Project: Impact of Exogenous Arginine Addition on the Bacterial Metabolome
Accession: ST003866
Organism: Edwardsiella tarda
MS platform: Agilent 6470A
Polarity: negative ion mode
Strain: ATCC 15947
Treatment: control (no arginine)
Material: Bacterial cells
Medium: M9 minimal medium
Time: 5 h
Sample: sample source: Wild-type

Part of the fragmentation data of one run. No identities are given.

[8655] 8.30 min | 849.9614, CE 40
- Dominant (20-100%): 227.2013 / 424.2467
- Intermediate (5-20%): 228.2043
- Minor (0-5%): 78.9578 / 140.0101 / 214.0483 / 227.2557 / 425.2502

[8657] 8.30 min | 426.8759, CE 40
- Dominant (20-100%): 227.2011 / 228.2045 / 229.2072
- Intermediate (5-20%): 78.9578 / 230.2093
- Minor (0-5%): 80.9624 / 140.0108 / 214.0485 / 215.0515 / 216.0529 / 218.2477 / 218.2746

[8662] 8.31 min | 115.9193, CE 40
- Dominant (20-100%): 99.9245 / 115.9197
- Minor (0-5%): 100.9246

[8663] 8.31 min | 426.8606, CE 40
- Dominant (20-100%): 227.2011 / 228.2045 / 229.2072
- Intermediate (5-20%): 78.9578 / 230.2089
- Minor (0-5%): 57.0504 / 80.9621 / 140.0105 / 214.0486 / 216.0523 / 218.0204 / 218.0473

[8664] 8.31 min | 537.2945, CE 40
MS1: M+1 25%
- Dominant (20-100%): 78.9578 / 152.9946 / 227.2010 / 537.2944
- Intermediate (5-20%): 96.9683 / 110.9744 / 228.2057 / 309.0873 / 520.2672
- Minor (0-5%): 74.8854 / 109.1051 / 167.0404 / 196.8718 / 198.1021 / 205.1264 / 313.2635 / 378.0235

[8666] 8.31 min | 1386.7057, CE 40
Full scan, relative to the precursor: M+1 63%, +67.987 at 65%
- Dominant (20-100%): 227.2010 / 424.2465 / 871.4837
- Intermediate (5-20%): 492.2323
- Minor (0-5%): 140.0109 / 196.0377 / 214.0479 / 224.8343 / 228.2046 / 872.4908 / 1146.3723

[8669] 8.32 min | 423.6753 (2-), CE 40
- Dominant (20-100%): 227.2013
- Minor (0-5%): 78.9576 / 140.0106 / 214.0480 / 227.2567

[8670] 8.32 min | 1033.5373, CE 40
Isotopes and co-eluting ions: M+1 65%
- Dominant (20-100%): 78.9578 / 227.2011 / 424.2467 / 586.2995
- Intermediate (5-20%): 152.9946 / 196.0371 / 217.8385
- Minor (0-5%): 140.0107 / 192.9877 / 214.0465 / 217.8131 / 228.2047 / 268.0581 / 496.2700 / 518.2528 / 587.3064 / 966.8826 / 1033.5400

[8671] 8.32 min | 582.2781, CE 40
- Dominant (20-100%): 78.9577 / 152.9946 / 174.9553 / 196.0386 / 217.8250 / 253.2176 / 381.2027
- Intermediate (5-20%): 96.9684 / 146.9605 / 217.7887 / 224.8408 / 227.2012 / 242.9435 / 268.0593 / 295.1873 / 450.2640 / 537.0602 / 549.1590

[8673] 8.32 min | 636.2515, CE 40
- Dominant (20-100%): 78.9578 / 96.9682 / 152.9945 / 227.1999 / 636.2592
- Intermediate (5-20%): 122.0006 / 171.0054 / 280.9306 / 381.2037 / 393.2107

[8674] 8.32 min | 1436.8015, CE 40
- Dominant (20-100%): 217.9443 / 227.2007 / 586.3035
- Intermediate (5-20%): 137.0648 / 401.7872 / 416.9739 / 424.2471 / 836.5273

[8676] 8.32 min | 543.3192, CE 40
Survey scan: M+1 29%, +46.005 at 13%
- Dominant (20-100%): 227.2012
- Intermediate (5-20%): 78.9578 / 152.9948 / 543.3223
- Minor (0-5%): 96.9685 / 219.1903 / 219.2173 / 227.2548 / 228.2051 / 333.1215 / 515.2912

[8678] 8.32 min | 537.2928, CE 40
- Dominant (20-100%): 78.9577 / 152.9947 / 218.1840 / 227.2010 / 537.2938
- Intermediate (5-20%): 218.2102 / 253.2165 / 352.9841 / 520.2692

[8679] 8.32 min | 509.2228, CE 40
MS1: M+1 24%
- Dominant (20-100%): 61.9871 / 78.9577 / 227.2009 / 424.2495 / 509.2168
- Intermediate (5-20%): 228.2043 / 286.9724 / 304.9157
- Minor (0-5%): 52.9475 / 196.0388 / 231.2235 / 482.5033

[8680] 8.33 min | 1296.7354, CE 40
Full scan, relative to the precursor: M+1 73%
- Dominant (20-100%): 227.2010 / 424.2452 / 871.4812
- Minor (0-5%): 140.0094 / 227.1752 / 228.2039 / 277.7532 / 518.9023 / 562.3878 / 872.4839

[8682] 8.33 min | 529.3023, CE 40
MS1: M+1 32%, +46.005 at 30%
- Dominant (20-100%): 225.1855 / 227.2011 / 529.3055
- Intermediate (5-20%): 78.9579 / 218.0642 / 393.2046
- Minor (0-5%): 65.9020 / 81.0334 / 112.9842 / 152.9942 / 167.0101 / 218.0230 / 218.1010 / 224.8512 / 227.1752 / 267.2329 / 461.1884

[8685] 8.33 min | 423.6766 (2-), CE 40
- Dominant (20-100%): 227.2013
- Minor (0-5%): 78.9578 / 140.0110 / 196.0373 / 214.0478 / 221.2942 / 227.1466

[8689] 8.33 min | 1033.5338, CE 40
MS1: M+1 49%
- Dominant (20-100%): 78.9578 / 227.2011 / 424.2464 / 586.2991
- Intermediate (5-20%): 140.0108 / 152.9948 / 196.0367
- Minor (0-5%): 192.9872 / 214.0489 / 227.1795 / 228.2051 / 268.0600 / 381.7831 / 424.3055 / 518.2498 / 587.3060 / 693.8549 / 1033.5460

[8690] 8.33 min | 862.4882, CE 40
- Dominant (20-100%): 78.9577 / 218.8011 / 218.8221 / 218.8429 / 227.2006 / 228.2045 / 269.2120 / 424.2472 / 436.2445 / 437.2309
- Intermediate (5-20%): 96.1210 / 127.8788 / 180.2216 / 218.8729 / 313.8297

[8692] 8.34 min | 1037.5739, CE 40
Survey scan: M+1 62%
- Dominant (20-100%): 78.9577 / 112.9840 / 152.9941 / 219.8887 / 253.2169 / 612.3142
- Intermediate (5-20%): 71.9306 / 88.0385 / 207.0094 / 227.2009 / 228.2047 / 258.8592 / 267.2322 / 368.0290 / 572.3030 / 735.7480

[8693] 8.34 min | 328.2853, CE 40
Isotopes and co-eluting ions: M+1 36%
- Dominant (20-100%): 61.9871 / 90.9321 / 219.8796 / 328.2849
- Intermediate (5-20%): 111.9357 / 127.9250 / 188.0264 / 224.8525 / 240.9883 / 244.7520 / 308.9973

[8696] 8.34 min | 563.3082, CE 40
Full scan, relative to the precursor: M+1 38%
- Dominant (20-100%): 78.9577 / 116.9271 / 152.9947 / 253.2169 / 563.3101
- Intermediate (5-20%): 112.9842 / 227.2014 / 228.2052 / 253.2447 / 290.9488 / 297.8240

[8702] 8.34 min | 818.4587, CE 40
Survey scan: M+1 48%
- Dominant (20-100%): 225.1863 / 227.2011 / 393.2071 / 424.2463
- Intermediate (5-20%): 78.9578 / 264.1383 / 320.7196 / 369.8124 / 731.6577 / 750.5294

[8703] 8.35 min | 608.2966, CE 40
- Dominant (20-100%): 78.9579 / 152.9946 / 220.9070 / 407.2187
- Intermediate (5-20%): 96.9683 / 192.9880 / 196.0347 / 227.2005 / 362.2104 / 608.3007
- Minor (0-5%): 253.2189

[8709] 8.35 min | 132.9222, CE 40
- Dominant (20-100%): 115.9195
- Intermediate (5-20%): 100.9323 / 116.9195 / 117.9171 / 132.9222
- Minor (0-5%): 102.9309 / 107.0351 / 115.9445

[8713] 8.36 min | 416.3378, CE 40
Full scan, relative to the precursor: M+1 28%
- Dominant (20-100%): 218.2169
- Intermediate (5-20%): 180.2289 / 220.0356 / 279.8875

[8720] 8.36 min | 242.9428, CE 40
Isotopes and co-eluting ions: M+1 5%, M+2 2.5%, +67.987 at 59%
- Dominant (20-100%): 146.9600 / 174.9551
- Intermediate (5-20%): 59.0126 / 118.9650 / 220.1394
- Minor (0-5%): 56.9138 / 92.9945 / 160.9757 / 166.9921 / 174.9917 / 202.9926

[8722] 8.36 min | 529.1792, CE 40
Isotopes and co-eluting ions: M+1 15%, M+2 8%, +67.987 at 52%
- Dominant (20-100%): 217.8118 / 225.1854 / 227.2006 / 393.2040 / 461.1905
- Intermediate (5-20%): 78.9579 / 110.9839 / 167.0100 / 217.7862
- Minor (0-5%): 67.9227 / 112.9841 / 152.9935 / 347.1510

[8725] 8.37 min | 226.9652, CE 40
- Dominant (20-100%): 130.9822 / 158.9775
- Intermediate (5-20%): 70.9976 / 86.9924 / 102.9876 / 114.9874 / 131.9829 / 140.9951 / 142.9915 / 159.0059 / 159.9795 / 162.9972 / 178.9917 / 207.0056

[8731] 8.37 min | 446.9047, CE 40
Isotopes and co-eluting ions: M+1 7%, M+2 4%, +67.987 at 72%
- Dominant (20-100%): 146.9599 / 174.9551 / 218.1776 / 242.9429
- Intermediate (5-20%): 78.9579 / 196.0378 / 340.9864
- Minor (0-5%): 61.0104 / 94.0761 / 118.9650 / 164.0244 / 270.8516 / 426.9984

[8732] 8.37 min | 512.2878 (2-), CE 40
- Dominant (20-100%): 152.9945 / 218.3578 / 267.2325 / 512.2863
- Intermediate (5-20%): 78.9576 / 218.3830 / 227.2018 / 228.2045 / 268.2355 / 603.3420 / 757.3478
- Minor (0-5%): 74.5760 / 126.6721 / 196.0374 / 233.0807 / 253.2151 / 464.2841 / 997.2858

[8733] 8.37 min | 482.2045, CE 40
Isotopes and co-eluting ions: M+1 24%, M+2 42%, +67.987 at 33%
- Dominant (20-100%): 78.9578 / 152.9947 / 217.7793 / 227.2010 / 424.2468 / 482.1974
- Intermediate (5-20%): 228.2051 / 381.2059 / 425.2515
- Minor (0-5%): 140.0111 / 196.0375 / 416.2562

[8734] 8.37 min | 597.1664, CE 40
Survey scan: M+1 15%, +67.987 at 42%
- Dominant (20-100%): 78.9579 / 218.2323 / 225.1856 / 393.2032 / 461.1947
- Intermediate (5-20%): 96.0326 / 109.9504 / 112.9843 / 152.9949 / 167.0105 / 218.2068 / 352.9973

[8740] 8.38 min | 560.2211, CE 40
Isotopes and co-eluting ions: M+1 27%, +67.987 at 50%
- Dominant (20-100%): 227.2011 / 424.2467
- Intermediate (5-20%): 78.9578 / 196.0373 / 217.8258 / 228.2045 / 492.2315
- Minor (0-5%): 112.9841 / 140.0108 / 152.9947 / 214.0481 / 217.8002 / 424.1795 / 425.2529

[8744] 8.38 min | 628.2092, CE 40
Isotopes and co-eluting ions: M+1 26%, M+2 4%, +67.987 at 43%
- Dominant (20-100%): 227.2011 / 424.2467 / 492.2327
- Intermediate (5-20%): 78.9579 / 112.9844 / 196.0379 / 218.8469
- Minor (0-5%): 118.0992 / 121.8531 / 140.0104 / 152.9955 / 227.1746 / 228.2053 / 264.0255 / 265.2415 / 425.2537 / 441.3275 / 493.2435

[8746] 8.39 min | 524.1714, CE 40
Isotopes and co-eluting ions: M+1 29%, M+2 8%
- Dominant (20-100%): 78.9578 / 152.9946 / 179.8919 / 196.8941 / 217.9505 / 227.2012 / 524.1729
- Intermediate (5-20%): 99.9246 / 114.9483 / 115.9194 / 141.9592 / 178.8836 / 180.8991 / 205.9314 / 381.2036 / 464.1285 / 488.1531 / 506.1634

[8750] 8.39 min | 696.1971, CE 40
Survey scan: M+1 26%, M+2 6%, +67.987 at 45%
- Dominant (20-100%): 112.9844 / 227.2010 / 424.2477 / 492.2343
- Intermediate (5-20%): 78.9577 / 196.0369
- Minor (0-5%): 180.9717 / 228.2036 / 305.8135 / 427.4316 / 562.2455

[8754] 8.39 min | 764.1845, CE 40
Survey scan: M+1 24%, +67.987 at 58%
- Dominant (20-100%): 112.9844 / 217.7604 / 217.7872 / 227.2008 / 424.2491 / 492.2333
- Intermediate (5-20%): 78.9578 / 167.0965 / 183.1844 / 196.0370 / 209.8105 / 226.1274 / 278.1058 / 283.8660 / 306.9065 / 380.0030 / 657.5659

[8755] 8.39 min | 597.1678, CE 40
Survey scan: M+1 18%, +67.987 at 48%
- Dominant (20-100%): 78.9579 / 152.9948 / 217.8506 / 225.1853 / 393.2046 / 461.1910

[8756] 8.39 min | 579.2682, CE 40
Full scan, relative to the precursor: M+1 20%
- Dominant (20-100%): 78.9578 / 152.9947 / 220.1773 / 381.2044
- Intermediate (5-20%): 96.9684 / 100.9322 / 102.9553 / 112.9841 / 115.9192 / 116.9197 / 130.9427 / 131.9429 / 227.2014 / 579.2722
- Minor (0-5%): 238.9311 / 337.7077 / 397.8761 / 534.5563

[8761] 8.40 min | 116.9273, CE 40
- Dominant (20-100%): 116.9276
- Intermediate (5-20%): 99.9245
- Minor (0-5%): 100.9246

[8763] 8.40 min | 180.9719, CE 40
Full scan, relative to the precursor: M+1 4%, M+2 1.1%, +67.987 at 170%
- Dominant (20-100%): 112.9844
- Intermediate (5-20%): 68.9946
- Minor (0-5%): 84.9895 / 86.9852 / 112.9613 / 132.9891 / 136.9086 / 160.9850 / 161.0012

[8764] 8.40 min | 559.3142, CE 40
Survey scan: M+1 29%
- Dominant (20-100%): 227.2012 / 424.2464 / 559.3151
- Intermediate (5-20%): 78.9578 / 152.9947 / 492.2334
- Minor (0-5%): 110.9746 / 112.9843 / 196.0377 / 228.2046

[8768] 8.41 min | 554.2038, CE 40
- Dominant (20-100%): 78.9578 / 152.9948 / 218.1266 / 267.2330 / 381.2051 / 508.1989
- Intermediate (5-20%): 96.9683 / 129.0180 / 136.9312 / 164.9258 / 196.0369 / 227.2008 / 298.0004 / 347.1296 / 424.2480
- Minor (0-5%): 85.0282 / 171.0056 / 223.9640

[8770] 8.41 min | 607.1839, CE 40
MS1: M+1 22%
- Dominant (20-100%): 78.9578 / 152.9947 / 307.9987 / 351.9883
- Intermediate (5-20%): 90.0081 / 130.9418 / 149.0886 / 152.9028 / 168.9000 / 194.9140 / 208.9300 / 224.8470 / 227.2009 / 233.9626 / 301.3552 / 309.0040 / 326.0106 / 515.0320

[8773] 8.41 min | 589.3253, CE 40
- Dominant (20-100%): 78.9578 / 112.9843 / 152.9949 / 248.9598 / 253.2165 / 316.9481 / 589.3271
- Intermediate (5-20%): 180.9718 / 225.8755 / 227.2017 / 265.0404 / 303.0065
- Minor (0-5%): 104.9967

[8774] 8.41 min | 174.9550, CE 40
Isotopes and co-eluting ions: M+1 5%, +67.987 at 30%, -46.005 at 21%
- Dominant (20-100%): 118.9651 / 146.9602
- Intermediate (5-20%): 160.9760 / 174.9552
- Minor (0-5%): 102.9701 / 132.9807 / 146.9888

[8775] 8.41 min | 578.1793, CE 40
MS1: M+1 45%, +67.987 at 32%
- Dominant (20-100%): 78.9578 / 100.9323 / 115.9195 / 130.9431 / 152.9949 / 217.8934
- Intermediate (5-20%): 96.9688 / 217.9195 / 253.2168 / 279.9696 / 324.0841
- Minor (0-5%): 90.0344 / 140.9022 / 227.2028 / 241.7259 / 247.8465 / 486.7026

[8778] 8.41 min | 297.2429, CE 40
- Dominant (20-100%): 183.0113 / 297.2425
- Intermediate (5-20%): 184.0183 / 218.1948 / 218.2222 / 256.9832 / 276.9908
- Minor (0-5%): 78.9578 / 95.0040 / 110.1155 / 164.9256 / 197.0267 / 216.0089 / 228.9888 / 248.9948 / 279.1990

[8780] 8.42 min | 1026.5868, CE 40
- Dominant (20-100%): 78.9579 / 152.9948 / 267.2325 / 1026.5974
- Intermediate (5-20%): 115.9191 / 130.9422 / 153.9979 / 159.9384 / 224.8361 / 224.8580 / 242.8472 / 268.2368 / 460.6812 / 560.3061 / 561.3047 / 945.8254

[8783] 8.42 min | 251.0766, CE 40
- Dominant (20-100%): 51.9943 / 81.9518 / 112.9843 / 114.9882 / 190.9917 / 202.9928 / 211.0002 / 225.0558 / 231.0070

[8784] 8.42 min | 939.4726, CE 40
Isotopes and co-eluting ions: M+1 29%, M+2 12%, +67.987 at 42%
- Dominant (20-100%): 227.2011 / 424.2466
- Intermediate (5-20%): 78.9578 / 196.0372 / 492.2338 / 871.4841
- Minor (0-5%): 140.0105 / 152.9947 / 214.0480 / 218.7793 / 218.8053 / 227.1475 / 228.2047 / 425.2550 / 643.2711 / 674.4421

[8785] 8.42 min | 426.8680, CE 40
- Dominant (20-100%): 78.9578 / 227.2013 / 228.2047 / 229.2073
- Intermediate (5-20%): 80.9621 / 140.0106 / 196.0373 / 198.0421 / 217.8207 / 230.2101
- Minor (0-5%): 57.0502 / 142.0148 / 152.9946 / 154.9990 / 197.0411 / 214.0472 / 215.0512 / 216.0528

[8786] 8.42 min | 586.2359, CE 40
- Dominant (20-100%): 78.9578 / 227.2013 / 253.2171 / 424.2464 / 450.2627
- Intermediate (5-20%): 152.9950 / 196.0379 / 218.1722 / 518.2515
- Minor (0-5%): 125.0109 / 140.0115 / 254.2195 / 268.0605 / 425.2528 / 514.2938

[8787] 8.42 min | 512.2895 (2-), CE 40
- Dominant (20-100%): 152.9947 / 267.2332 / 512.2881
- Intermediate (5-20%): 78.9579 / 227.2017 / 228.2043 / 253.2167 / 268.2382 / 303.4523 / 314.1415 / 378.1667 / 399.6859 / 653.7129 / 757.3506 / 877.2086
- Minor (0-5%): 115.1921 / 143.1823 / 370.6896

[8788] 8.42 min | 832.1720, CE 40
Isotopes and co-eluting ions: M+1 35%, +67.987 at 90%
- Dominant (20-100%): 112.9844 / 218.1909 / 227.2012 / 492.2347
- Intermediate (5-20%): 78.9576 / 194.0906 / 196.0393 / 218.1652 / 424.2439 / 704.6429

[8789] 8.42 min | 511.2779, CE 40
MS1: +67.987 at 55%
- Dominant (20-100%): 78.9579 / 102.9557 / 227.2010 / 424.2477 / 511.2834
- Intermediate (5-20%): 57.9210 / 59.9402 / 61.9874 / 70.9210 / 152.9960 / 196.0374 / 393.8170

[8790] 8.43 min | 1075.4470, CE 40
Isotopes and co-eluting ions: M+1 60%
- Dominant (20-100%): 227.2011 / 424.2462 / 492.2333
- Intermediate (5-20%): 78.9578 / 196.0367
- Minor (0-5%): 77.9208 / 112.9844 / 140.0103 / 152.9950 / 227.1750 / 228.2052 / 264.0250 / 314.7860 / 425.2502 / 478.1612 / 575.9980 / 871.4848 / 1073.4097

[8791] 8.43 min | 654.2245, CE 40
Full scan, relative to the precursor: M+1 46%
- Dominant (20-100%): 78.9577 / 253.2167 / 450.2635
- Intermediate (5-20%): 83.0143 / 112.9847 / 171.0153 / 224.8464 / 453.1917 / 511.4202 / 600.0704

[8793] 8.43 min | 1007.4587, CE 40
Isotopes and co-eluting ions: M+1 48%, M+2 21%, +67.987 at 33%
- Dominant (20-100%): 227.2010 / 424.2466
- Intermediate (5-20%): 78.9578 / 140.0107 / 196.0371 / 217.8575 / 492.2329 / 871.4973
- Minor (0-5%): 152.9947 / 214.0480 / 217.8316 / 228.2045 / 253.2159 / 424.1802 / 425.2523 / 493.2416 / 582.3076 / 643.2827
